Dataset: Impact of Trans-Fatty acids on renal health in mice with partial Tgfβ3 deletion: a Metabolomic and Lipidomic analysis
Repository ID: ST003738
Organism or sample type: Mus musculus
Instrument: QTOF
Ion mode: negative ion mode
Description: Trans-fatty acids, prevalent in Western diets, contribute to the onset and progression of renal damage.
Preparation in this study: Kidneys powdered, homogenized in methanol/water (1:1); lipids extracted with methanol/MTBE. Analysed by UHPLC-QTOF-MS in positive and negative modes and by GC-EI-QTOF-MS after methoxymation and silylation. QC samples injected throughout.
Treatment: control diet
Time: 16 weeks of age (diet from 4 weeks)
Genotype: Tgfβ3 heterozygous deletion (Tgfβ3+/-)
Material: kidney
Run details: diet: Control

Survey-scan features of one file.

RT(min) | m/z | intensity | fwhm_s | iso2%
12.13 | 160.842 | 1.3e3 | 225 | -
12.13 | 363.928 | 1.2e3 | 136 | -
12.13 | 784.493 | 1.2e3 | 23 | -
12.15 | 394.891 | 1.4e3 | 184 | -
12.15 | 326.903 | 1.3e3 | 180 | -
12.17 | 909.580 | 1.1e3 | 15 | -
12.17 | 327.185 | 1.1e3 | 62 | -
12.17 | 371.958 | 9.6e2 | 158 | -
12.18 | 534.489 | 2.0e3 | 14 | -
12.18 | 194.923 | 1.1e3 | 191 | -
12.20 | 570.466 | 1.4e3 | 15 | -
12.20 | 239.905 | 1.3e3 | 120 | -
12.20 | 378.919 | 1.0e3 | 223 | -
12.23 | 669.383 | 2.3e3 | 16 | -
12.23 | 330.953 | 2.0e3 | 150 | -
12.25 | 843.514 | 2.1e3 | 25 | -
12.25 | 129.867 | 1.1e3 | 59 | -
12.25 | 467.917 | 1.0e3 | 154 | -
12.27 | 798.529 | 1.6e3 | 23 | -
12.28 | 254.937 | 4.1e3 | 227 | -
12.28 | 774.529 | 4.1e3 | 23 | 18
12.30 | 533.022 | 2.9e3 | 238 | -
12.30 | 807.520 | 1.3e3 | 21 | -
12.30 | 597.485 | 1.1e3 | 18 | -
12.30 | 659.514 | 1.1e3 | 11 | -
12.32 | 820.527 | 2.7e3 | 30 | -
12.32 | 853.578 | 1.3e3 | 46 | -
12.33 | 184.878 | 1.0e3 | 14 | -
12.37 | 219.968 | 2.1e3 | 250 | -
12.38 | 199.900 | 2.1e3 | 251 | -
12.38 | 946.505 | 2.1e3 | 28 | -
12.38 | 890.491 | 1.5e3 | 23 | -
12.38 | 806.532 | 1.4e3 | 55 | -
12.40 | 847.490 | 3.2e3 | 19 | -
12.40 | 738.537 | 2.6e3 | 19 | -
12.40 | 983.462 | 2.1e3 | 32 | -
12.40 | 914.471 | 2.0e3 | 23 | -
12.40 | 783.536 | 1.9e3 | 20 | -
12.40 | 896.497 | 1.4e3 | 27 | -
12.40 | 906.537 | 1.2e3 | 29 | -
12.42 | 915.476 | 3.8e3 | 21 | -
12.42 | 822.534 | 2.3e3 | 34 | -
12.42 | 689.551 | 1.9e3 | 21 | -
12.42 | 888.119 | 1.6e3 | 145 | -
12.42 | 1029.466 | 1.6e3 | 31 | -
12.42 | 1013.495 | 1.3e3 | 23 | -
12.42 | 805.523 | 1.3e3 | 46 | -
12.42 | 963.482 | 1.2e3 | 31 | -
12.43 | 829.096 | 3.4e3 | 232 | -
12.43 | 739.534 | 2.2e3 | 27 | -
12.43 | 831.094 | 1.4e3 | 246 | -
12.43 | 1028.460 | 1.4e3 | 29 | -
12.43 | 862.546 | 1.2e3 | 28 | -
12.45 | 960.476 | 3.4e3 | 24 | -
12.45 | 764.554 | 2.2e3 | 22 | -
12.45 | 945.510 | 2.1e3 | 27 | -
12.45 | 682.057 | 1.7e3 | 183 | -
12.45 | 863.537 | 1.5e3 | 22 | -
12.45 | 1019.512 | 1.1e3 | 35 | -
12.45 | 1009.420 | 9.7e2 | 19 | -
12.45 | 796.536 | 9.6e2 | 38 | -
12.47 | 829.499 | 1.3e3 | 25 | -
12.48 | 754.076 | 3.3e3 | 254 | 51
12.48 | 951.525 | 3.0e3 | 30 | -
12.48 | 830.094 | 2.7e3 | 247 | -
12.48 | 897.493 | 1.5e3 | 20 | -
12.48 | 1450.134 | 1.1e3 | 17 | -
12.48 | 984.465 | 1.0e3 | 35 | -
12.48 | 837.536 | 9.5e2 | 24 | -
12.50 | 568.495 | 2.0e3 | 11 | -
12.50 | 842.494 | 1.4e3 | 20 | -
12.50 | 962.483 | 1.2e3 | 29 | -
12.50 | 828.480 | 1.2e3 | 27 | -
12.50 | 891.497 | 1.1e3 | 31 | -
12.52 | 105.014 | 3.2e3 | 145 | -
12.52 | 1050.442 | 1.2e3 | 30 | -
12.52 | 221.976 | 1.0e3 | 22 | -
12.53 | 982.455 | 1.8e3 | 32 | -
12.53 | 848.494 | 1.4e3 | 13 | -
12.57 | 981.445 | 1.6e3 | 14 | -
12.57 | 890.115 | 1.2e3 | 131 | -
12.62 | 949.505 | 3.7e3 | 16 | -
12.62 | 258.916 | 1.2e3 | 146 | -
12.62 | 401.975 | 1.1e3 | 239 | -
12.63 | 901.507 | 1.7e3 | 20 | -
12.65 | 719.487 | 1.8e3 | 31 | -
12.65 | 870.580 | 1.0e3 | 35 | -
12.68 | 869.533 | 1.2e3 | 19 | -
12.68 | 882.421 | 9.8e2 | 18 | -
12.70 | 770.506 | 1.9e3 | 20 | -
12.70 | 956.436 | 1.3e3 | 14 | -
12.70 | 1025.431 | 1.3e3 | 15 | -
12.70 | 262.912 | 1.1e3 | 104 | -
12.72 | 957.443 | 1.5e3 | 19 | -
12.73 | 804.480 | 2.6e3 | 22 | -
12.73 | 311.962 | 1.3e3 | 168 | -
12.73 | 1024.431 | 1.0e3 | 16 | -
12.75 | 993.490 | 1.3e3 | 20 | -
12.75 | 794.534 | 1.1e3 | 18 | -
12.75 | 842.511 | 9.9e2 | 18 | -
